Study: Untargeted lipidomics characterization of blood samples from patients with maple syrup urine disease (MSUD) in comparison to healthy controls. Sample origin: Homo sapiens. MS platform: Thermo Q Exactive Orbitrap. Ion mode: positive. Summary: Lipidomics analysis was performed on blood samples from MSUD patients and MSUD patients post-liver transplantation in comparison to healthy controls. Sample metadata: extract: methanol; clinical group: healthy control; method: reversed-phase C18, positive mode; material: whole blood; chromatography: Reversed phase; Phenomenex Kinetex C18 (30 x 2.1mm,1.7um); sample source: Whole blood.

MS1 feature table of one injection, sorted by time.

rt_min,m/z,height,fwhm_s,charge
0.12,141.1025,7.6e3,3,-
0.12,394.3534,7.9e3,5,-
0.13,289.1629,8.7e3,5,-
0.13,379.2848,8.2e3,3,-
0.14,433.0052,9.7e3,4,-
0.14,155.0706,7.8e3,2,-
0.14,183.1132,6.7e3,4,-
0.15,333.2064,7.6e3,3,-
0.15,181.0974,6.4e3,4,-
0.16,286.1653,1.0e4,5,-
0.16,366.9762,8.3e3,3,-
0.16,980.2779,7.0e3,4,-
0.24,216.0149,2.8e5,7,-
0.24,158.9223,2.6e5,6,-
0.26,540.8837,3.0e5,6,-
0.26,198.8761,2.9e5,9,-
0.26,257.9931,2.7e5,6,-
0.26,151.9512,2.3e5,6,-
0.26,195.9775,2.2e5,5,-
0.26,168.9490,2.0e5,6,-
0.26,127.8584,1.6e5,9,-
0.26,277.1049,1.4e5,37,-
0.26,304.9224,1.2e5,16,-
0.26,402.8166,1.1e5,7,-
0.28,590.8033,3.0e5,5,-
0.28,362.9048,2.8e5,4,-
0.28,444.9113,2.8e5,6,-
0.28,294.8554,2.8e5,6,-
0.28,946.7659,2.7e5,5,-
0.28,510.9392,2.6e5,6,-
0.28,312.8450,2.6e5,5,-
0.28,446.9484,2.6e5,7,-
0.28,250.8655,2.6e5,4,-
0.28,624.8880,2.6e5,4,-
0.28,242.9621,2.5e5,5,-
0.28,608.9149,2.5e5,6,-
0.28,834.8132,2.4e5,5,-
0.28,326.9048,2.4e5,9,-
0.28,462.9220,2.3e5,6,-
0.28,558.8556,2.2e5,6,-
